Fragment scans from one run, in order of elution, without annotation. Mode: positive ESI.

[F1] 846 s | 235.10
217.029 | 999; 189.032 | 262; 179.037 | 160; 174.997 | 157; 192.991 | 123; 206.950 | 87; 160.991 | 83; 173.170 | 53; 199.137 | 39; 191.069 | 37; 171.040 | 35; 147.115 | 33; 176.974 | 31; 109.060 | 31

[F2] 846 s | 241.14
222.999 | 999; 111.011 | 289; 241.140 | 266; 213.077 | 145; 195.017 | 133; 205.108 | 68; 199.006 | 68; 224.041 | 62; 181.021 | 39; 222.219 | 30

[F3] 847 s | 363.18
345.099 | 999; 327.132 | 186; 317.037 | 155; 344.144 | 79; 303.038 | 60; 299.192 | 59; 335.138 | 55; 319.138 | 52; 318.096 | 44; 309.197 | 40; 305.063 | 37; 345.972 | 32; 287.164 | 31

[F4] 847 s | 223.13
205.059 | 999; 176.995 | 351; 163.063 | 171; 195.109 | 111; 181.064 | 93; 165.081 | 88; 167.095 | 85; 179.121 | 69; 187.073 | 62; 149.116 | 59; 139.024 | 55; 113.071 | 44; 153.110 | 44; 111.033 | 43; 123.126 | 39; 159.195 | 39; 161.208 | 38; 134.981 | 37

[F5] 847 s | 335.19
317.148 | 999; 289.117 | 185; 299.184 | 116; 307.198 | 60; 275.130 | 58; 271.111 | 57; 273.005 | 38; 318.101 | 34; 290.238 | 31

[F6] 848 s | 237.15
219.095 | 999; 190.993 | 289; 195.080 | 155; 209.216 | 142; 177.049 | 140; 181.069 | 114; 163.075 | 92; 201.064 | 89; 159.088 | 74; 193.014 | 59; 179.068 | 47; 149.034 | 39; 133.021 | 38; 205.096 | 37

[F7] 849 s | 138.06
95.926 | 999; 120.043 | 518; 96.951 | 316; 110.046 | 230; 121.028 | 202; 68.974 | 151; 81.973 | 75; 94.984 | 52; 93.998 | 40

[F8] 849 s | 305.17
287.114 | 999; 259.110 | 159; 245.130 | 114; 269.138 | 96; 261.130 | 67; 288.054 | 56; 247.068 | 55; 241.083 | 55; 277.174 | 50; 243.110 | 43; 286.260 | 40; 263.272 | 37; 251.208 | 34; 173.067 | 34; 217.201 | 34; 205.093 | 32

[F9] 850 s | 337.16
319.005 | 999; 301.168 | 237; 291.056 | 119; 309.081 | 71; 273.143 | 64; 293.118 | 48; 320.016 | 44; 292.057 | 40

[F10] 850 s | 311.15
293.017 | 999; 265.192 | 156; 275.144 | 153; 283.059 | 65; 293.986 | 58; 251.043 | 56; 267.102 | 55; 266.141 | 52; 251.990 | 44; 269.013 | 41; 247.222 | 41; 165.126 | 36; 239.200 | 33

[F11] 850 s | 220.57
203.053 | 999; 202.025 | 553; 161.011 | 157; 193.069 | 153; 175.139 | 144; 179.016 | 142; 176.991 | 122; 192.046 | 110; 178.099 | 94; 164.957 | 85; 173.999 | 83; 204.146 | 65; 176.198 | 58; 160.022 | 45; 164.061 | 42; 171.203 | 32; 132.903 | 32

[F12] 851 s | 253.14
235.068 | 999; 207.055 | 154; 217.130 | 124; 234.157 | 79; 211.050 | 72; 225.218 | 70; 209.016 | 64; 193.085 | 46; 197.134 | 44; 169.120 | 43; 221.202 | 40; 195.061 | 38; 179.069 | 36; 236.151 | 32

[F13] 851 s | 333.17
315.114 | 999; 286.983 | 191; 297.092 | 183; 269.247 | 78; 273.130 | 68; 316.219 | 59; 271.172 | 41; 289.099 | 39; 251.119 | 35; 277.064 | 33; 259.125 | 32; 255.056 | 31; 279.087 | 30

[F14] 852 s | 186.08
167.944 | 999; 125.970 | 324; 143.893 | 297; 139.895 | 110; 137.896 | 97; 126.929 | 68; 169.048 | 67; 59.992 | 59; 154.034 | 54; 150.049 | 52; 155.992 | 45; 141.938 | 45; 157.989 | 39; 136.093 | 36; 110.029 | 31; 98.103 | 30

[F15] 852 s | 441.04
423.092 | 999; 422.260 | 465; 395.153 | 199; 405.098 | 162; 377.080 | 117; 381.168 | 101; 423.935 | 94; 397.219 | 90; 387.278 | 72; 378.148 | 63; 396.208 | 60; 394.257 | 60; 404.105 | 58; 413.262 | 36; 379.029 | 35; 360.988 | 30

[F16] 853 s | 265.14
247.092 | 999; 219.081 | 222; 228.997 | 126; 237.116 | 85; 205.127 | 79; 223.218 | 74; 247.990 | 65; 221.148 | 55; 191.219 | 51; 201.150 | 50; 181.064 | 46; 220.224 | 44; 187.173 | 44; 207.083 | 42; 173.075 | 39; 209.100 | 36

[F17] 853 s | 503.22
485.116 | 999; 485.973 | 158; 467.231 | 137; 459.293 | 86; 457.116 | 79; 439.288 | 69; 443.135 | 59; 449.272 | 44; 484.228 | 40; 441.218 | 39; 375.120 | 37

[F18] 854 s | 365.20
347.081 | 999; 329.099 | 146; 348.059 | 120; 319.003 | 97; 346.079 | 80; 320.124 | 76; 311.095 | 53; 301.173 | 46; 283.227 | 36; 328.253 | 36; 337.107 | 35; 321.022 | 34

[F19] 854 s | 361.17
343.069 | 999; 315.078 | 210; 325.140 | 173; 297.065 | 84; 245.136 | 57; 344.012 | 55; 333.252 | 51; 317.095 | 50; 316.191 | 50; 342.132 | 47; 301.237 | 44; 329.131 | 43; 287.255 | 37

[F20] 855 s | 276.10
257.982 | 999; 230.139 | 232; 257.176 | 170; 232.167 | 168; 234.115 | 131; 216.188 | 101; 259.140 | 93; 247.959 | 85; 233.141 | 71; 231.102 | 69; 247.155 | 57; 213.165 | 54; 229.260 | 54; 220.166 | 50; 187.156 | 47; 216.847 | 43; 192.159 | 37; 174.087 | 33; 197.253 | 31; 205.951 | 31; 136.124 | 30

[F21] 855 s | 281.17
263.038 | 999; 235.087 | 205; 245.082 | 178; 224.853 | 171; 221.036 | 134; 239.026 | 83; 264.092 | 79; 237.115 | 78; 217.086 | 67; 223.103 | 58; 203.147 | 53; 205.005 | 53; 252.951 | 44; 187.165 | 34; 177.118 | 34; 250.160 | 33; 209.176 | 33; 219.193 | 32

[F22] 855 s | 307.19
289.113 | 999; 271.079 | 147; 261.071 | 124; 247.024 | 90; 243.219 | 83; 290.068 | 66; 263.112 | 46; 265.083 | 42; 288.025 | 41; 249.024 | 40; 279.215 | 37; 275.075 | 35; 229.187 | 32; 232.890 | 30; 207.211 | 30

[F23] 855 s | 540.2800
522.098 | 999; 523.174 | 429; 505.041 | 333; 494.131 | 171; 504.301 | 161; 521.191 | 160; 459.216 | 139; 476.938 | 133; 512.308 | 87; 496.300 | 73; 491.878 | 71; 495.360 | 66; 503.032 | 59; 531.282 | 54; 324.118 | 54; 466.130 | 54; 497.431 | 54; 422.250 | 51; 486.985 | 49; 325.030 | 47; 478.219 | 44; 462.199 | 40

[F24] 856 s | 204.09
185.915 | 999; 125.955 | 536; 167.917 | 314; 176.084 | 142; 138.041 | 83; 162.110 | 55; 159.921 | 44; 158.132 | 41; 148.042 | 32; 144.094 | 30

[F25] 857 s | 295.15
277.024 | 999; 249.163 | 138; 259.056 | 131; 277.934 | 90; 235.169 | 86; 251.210 | 56; 267.204 | 53; 217.167 | 38; 231.183 | 38; 233.104 | 32; 276.086 | 31; 207.059 | 31

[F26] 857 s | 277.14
259.117 | 999; 231.068 | 173; 241.136 | 122; 249.136 | 106; 217.138 | 84; 235.153 | 81; 191.168 | 64; 233.127 | 58; 219.016 | 50; 213.245 | 48; 203.188 | 38; 260.057 | 36; 247.159 | 35; 215.187 | 34; 258.177 | 30

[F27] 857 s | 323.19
305.001 | 999; 287.068 | 170; 263.182 | 142; 277.079 | 127; 259.118 | 71; 295.060 | 56; 279.082 | 50; 305.677 | 49; 239.256 | 44; 265.192 | 34; 235.213 | 30

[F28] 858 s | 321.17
303.050 | 999; 285.118 | 224; 275.124 | 179; 257.233 | 71; 303.998 | 68; 261.067 | 59; 259.172 | 55; 276.963 | 37; 293.076 | 35; 233.264 | 34; 276.133 | 32; 278.977 | 31

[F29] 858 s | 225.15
207.020 | 999; 178.972 | 146; 225.152 | 135; 166.953 | 98; 165.120 | 82; 208.003 | 59; 183.046 | 58; 189.023 | 58; 180.950 | 57; 161.056 | 57; 197.148 | 50; 155.059 | 50; 163.051 | 47; 149.040 | 47; 123.064 | 39; 206.095 | 34

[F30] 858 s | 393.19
375.117 | 999; 357.049 | 178; 347.088 | 148; 349.141 | 102; 376.160 | 72; 332.985 | 69; 365.251 | 52; 348.106 | 51; 361.118 | 42; 329.079 | 33; 351.010 | 32

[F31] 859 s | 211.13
193.021 | 999; 169.057 | 296; 165.055 | 140; 183.094 | 125; 147.132 | 100; 175.039 | 91; 150.967 | 67; 153.048 | 55; 167.076 | 52; 83.102 | 50; 149.060 | 48; 154.979 | 43; 179.225 | 41; 108.992 | 40; 195.997 | 39; 152.017 | 34

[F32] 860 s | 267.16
249.011 | 999; 221.039 | 156; 231.166 | 150; 239.077 | 103; 209.045 | 83; 207.075 | 71; 250.006 | 70; 203.202 | 56; 192.992 | 50; 171.059 | 32; 234.976 | 31; 225.116 | 31; 210.862 | 30

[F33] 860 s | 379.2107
276.110 | 999; 338.122 | 496; 362.145 | 463; 190.038 | 239; 234.167 | 225; 363.002 | 179; 335.101 | 145; 344.080 | 102; 172.058 | 72; 116.031 | 62; 334.081 | 60; 336.150 | 59; 294.190 | 59; 316.923 | 50; 220.173 | 45; 345.104 | 42

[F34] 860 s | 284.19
266.120 | 999; 266.946 | 883; 249.043 | 373; 238.114 | 141; 239.133 | 113; 256.149 | 97; 224.075 | 91; 252.117 | 89; 242.105 | 84; 248.154 | 72; 239.955 | 66; 210.125 | 52; 240.830 | 50; 256.994 | 47; 168.082 | 46; 127.061 | 40; 225.053 | 39; 226.232 | 33; 263.724 | 32; 220.249 | 31

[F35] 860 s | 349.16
331.101 | 999; 313.055 | 214; 303.074 | 162; 285.128 | 113; 330.169 | 51; 305.123 | 46; 261.228 | 38; 321.020 | 38; 289.124 | 38; 317.105 | 36; 295.019 | 32

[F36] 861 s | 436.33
418.130 | 999; 419.123 | 495; 274.237 | 249; 391.044 | 245; 373.138 | 219; 400.297 | 157; 401.107 | 129; 309.160 | 54; 376.212 | 51; 393.042 | 50; 383.251 | 49; 404.365 | 49; 408.256 | 46; 308.053 | 44; 390.111 | 41; 344.006 | 41; 395.067 | 40; 374.144 | 38; 375.288 | 38; 275.326 | 33; 382.126 | 32; 399.230 | 31

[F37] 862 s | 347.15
329.146 | 999; 301.120 | 191; 311.081 | 185; 283.224 | 77; 303.269 | 68; 328.103 | 64; 287.003 | 49; 319.109 | 48; 255.198 | 47; 289.054 | 46; 214.194 | 42; 174.218 | 41; 285.194 | 38; 302.070 | 36; 193.142 | 31; 205.018 | 30

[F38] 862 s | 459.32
441.055 | 999; 423.172 | 187; 442.089 | 167; 413.076 | 114; 381.183 | 68; 414.883 | 54; 395.003 | 49; 414.098 | 42; 399.184 | 35; 385.181 | 34; 424.097 | 33; 429.104 | 31

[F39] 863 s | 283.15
265.048 | 999; 225.044 | 220; 223.039 | 142; 247.043 | 110; 237.139 | 46

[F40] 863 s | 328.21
283.045 | 999; 310.104 | 687; 310.997 | 358; 154.969 | 274; 265.117 | 158; 284.043 | 141; 293.074 | 123; 282.089 | 102; 300.136 | 101; 268.131 | 82; 285.030 | 48; 286.100 | 41; 254.154 | 35; 224.914 | 32; 257.110 | 31

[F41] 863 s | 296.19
236.058 | 999; 278.092 | 634; 279.072 | 246; 250.030 | 213; 251.113 | 97; 161.082 | 89; 185.976 | 55; 260.029 | 54; 160.135 | 54; 268.226 | 49; 237.207 | 47; 146.047 | 45; 261.169 | 38; 252.110 | 37; 128.056 | 33

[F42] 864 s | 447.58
428.944 | 999; 410.979 | 184; 429.985 | 182; 302.073 | 129; 301.109 | 106; 403.161 | 66; 401.132 | 64; 382.966 | 47; 402.163 | 46; 319.129 | 44; 385.013 | 38; 283.071 | 34; 387.184 | 31; 384.114 | 30

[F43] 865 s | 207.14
137.048 | 999; 189.014 | 684; 149.071 | 253; 164.987 | 217; 179.015 | 143; 147.015 | 135; 161.052 | 123; 122.995 | 74; 171.087 | 68; 190.095 | 58; 163.035 | 48; 133.066 | 40; 108.960 | 39; 150.976 | 36; 145.033 | 32; 125.145 | 32

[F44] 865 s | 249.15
231.073 | 999; 203.081 | 258; 189.047 | 105; 220.963 | 98; 207.136 | 96; 213.179 | 52; 161.034 | 46; 174.985 | 46; 185.235 | 45; 118.971 | 43; 232.091 | 42; 187.156 | 34; 191.180 | 34; 205.082 | 31; 193.129 | 30

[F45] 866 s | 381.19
363.100 | 999; 344.942 | 150; 335.110 | 128; 363.950 | 116; 253.118 | 77; 353.071 | 76; 337.207 | 61; 277.151 | 47; 339.086 | 47; 349.297 | 45; 336.288 | 44; 321.106 | 42; 235.050 | 37; 319.058 | 36; 316.714 | 35; 325.214 | 33; 365.691 | 32; 307.189 | 31

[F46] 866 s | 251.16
233.054 | 999; 205.061 | 157; 215.129 | 91; 209.092 | 80; 190.987 | 80; 187.172 | 52; 222.905 | 49; 193.179 | 43; 207.102 | 43; 189.022 | 37; 176.972 | 36; 232.129 | 35; 163.136 | 34; 123.058 | 32

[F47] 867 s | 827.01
807.930 | 999; 809.069 | 920; 808.498 | 538; 781.939 | 331; 773.147 | 297; 790.119 | 222; 728.693 | 200; 673.268 | 164; 790.723 | 156; 805.019 | 124; 789.495 | 116; 401.207 | 111; 782.694 | 108; 705.895 | 98; 763.950 | 96; 771.219 | 90; 674.207 | 85; 651.131 | 79; 408.169 | 70; 747.366 | 70; 783.473 | 57; 559.303 | 54

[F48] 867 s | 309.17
291.042 | 999; 273.092 | 177; 263.044 | 134; 290.211 | 121; 249.090 | 92; 281.150 | 87; 251.071 | 74; 245.079 | 58; 292.130 | 54; 265.138 | 51; 225.208 | 41; 267.006 | 41; 276.937 | 40

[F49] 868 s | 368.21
308.145 | 999; 350.149 | 815; 351.028 | 691; 322.110 | 370; 323.084 | 264; 333.201 | 214; 332.075 | 178; 305.033 | 77; 348.953 | 72; 335.984 | 71; 161.012 | 62; 325.226 | 58; 309.196 | 55; 182.025 | 53; 148.119 | 52; 293.076 | 51; 324.208 | 48; 331.160 | 45; 340.072 | 38; 236.235 | 34; 286.009 | 31; 304.147 | 30

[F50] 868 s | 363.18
344.951 | 999; 327.150 | 169; 317.157 | 145; 299.081 | 69; 303.115 | 59; 346.128 | 56; 331.074 | 46; 318.994 | 45; 301.126 | 42; 318.107 | 40; 309.135 | 37; 305.006 | 37; 335.184 | 34

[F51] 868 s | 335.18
317.111 | 999; 289.033 | 139; 299.057 | 137; 335.177 | 77; 271.158 | 60; 207.076 | 48; 291.033 | 48; 277.125 | 44; 275.074 | 42; 257.111 | 33; 307.086 | 33

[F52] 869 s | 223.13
205.071 | 999; 163.027 | 301; 177.014 | 201; 165.023 | 199; 139.008 | 173; 180.992 | 103; 121.069 | 81; 195.120 | 70; 205.979 | 64; 187.091 | 62; 149.141 | 50; 84.970 | 41; 145.128 | 36; 167.134 | 35; 179.070 | 34; 203.971 | 31

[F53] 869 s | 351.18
333.026 | 999; 305.058 | 193; 315.125 | 188; 334.040 | 73; 306.192 | 65; 287.136 | 59; 291.114 | 51; 289.112 | 47; 307.109 | 43; 297.128 | 43; 269.128 | 36; 323.140 | 34

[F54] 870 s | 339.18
321.087 | 999; 293.215 | 142; 303.234 | 141; 279.111 | 73; 307.043 | 72; 295.089 | 70; 322.042 | 64; 311.137 | 44; 265.072 | 42; 275.176 | 42; 294.217 | 39; 267.241 | 31; 332.954 | 31

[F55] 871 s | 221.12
203.032 | 999; 164.993 | 997; 137.022 | 324; 163.000 | 104; 175.056 | 66; 161.014 | 54; 179.072 | 51; 193.101 | 44; 84.919 | 38; 177.141 | 34

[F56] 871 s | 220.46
203.010 | 999; 202.062 | 702; 164.928 | 259; 175.039 | 180; 192.124 | 168; 193.029 | 135; 161.036 | 108; 178.120 | 90; 179.029 | 82; 187.929 | 64; 204.006 | 63; 176.099 | 63; 189.223 | 61; 164.044 | 59; 135.096 | 55; 160.063 | 50; 176.937 | 48; 206.108 | 48; 163.061 | 44; 147.107 | 37; 137.028 | 37; 199.813 | 36

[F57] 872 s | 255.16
237.038 | 999; 209.040 | 145; 219.174 | 128; 227.086 | 89; 213.202 | 63; 211.050 | 47; 125.032 | 45; 195.106 | 42; 238.074 | 42; 180.922 | 42; 185.129 | 37; 239.968 | 36; 177.082 | 36; 236.135 | 34; 209.995 | 33

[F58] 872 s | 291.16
273.039 | 999; 245.129 | 130; 263.021 | 119; 231.194 | 73; 246.058 | 72; 233.008 | 53; 255.082 | 51; 221.195 | 51; 249.186 | 49; 247.078 | 40; 217.064 | 39; 229.182 | 38; 191.117 | 35; 207.167 | 35; 259.130 | 31

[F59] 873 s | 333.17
315.059 | 999; 287.106 | 205; 297.115 | 149; 271.191 | 94; 289.088 | 60; 273.254 | 51; 269.170 | 43; 305.171 | 39; 233.212 | 33; 316.096 | 30; 245.151 | 30; 291.140 | 30

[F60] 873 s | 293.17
275.135 | 999; 247.105 | 234; 265.135 | 154; 257.052 | 89; 165.055 | 76; 219.056 | 56; 233.136 | 56; 215.149 | 47; 251.174 | 46; 249.068 | 45; 165.944 | 40; 237.130 | 36; 275.980 | 35

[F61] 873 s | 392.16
374.183 | 999; 245.101 | 203; 346.116 | 188; 375.081 | 162; 347.042 | 124; 315.061 | 96; 357.215 | 95; 356.102 | 83; 274.967 | 79; 318.999 | 71; 256.985 | 56; 373.120 | 54; 328.131 | 54; 329.059 | 52; 330.033 | 50; 227.196 | 48; 348.113 | 46; 331.230 | 45; 129.912 | 41; 344.178 | 38; 217.149 | 37; 148.913 | 37

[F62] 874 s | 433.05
415.072 | 999; 244.125 | 516; 414.258 | 503; 397.118 | 348; 243.136 | 302; 287.021 | 197; 371.047 | 152; 387.170 | 143; 369.124 | 103; 268.992 | 94; 183.022 | 62; 396.170 | 60; 386.129 | 59; 379.158 | 56; 225.058 | 56; 145.114 | 51; 370.226 | 50; 368.202 | 42; 373.129 | 41; 416.261 | 39; 251.293 | 38; 288.041 | 37

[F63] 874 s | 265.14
247.113 | 999; 219.109 | 175; 221.048 | 149; 237.173 | 83; 228.958 | 80; 205.046 | 72; 248.048 | 53; 201.097 | 52; 209.118 | 46; 222.938 | 46; 207.117 | 45; 190.960 | 43; 233.109 | 40; 192.981 | 33

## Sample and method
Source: Spheciospongia vesparium
Acquired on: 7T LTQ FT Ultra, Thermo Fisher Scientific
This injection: setting: near-shore hard bottom reef; treatment: exhalent seawater; method: reverse phase LC, positive ESI, FT-ICR; material: seawater dissolved organic matter extract
Study: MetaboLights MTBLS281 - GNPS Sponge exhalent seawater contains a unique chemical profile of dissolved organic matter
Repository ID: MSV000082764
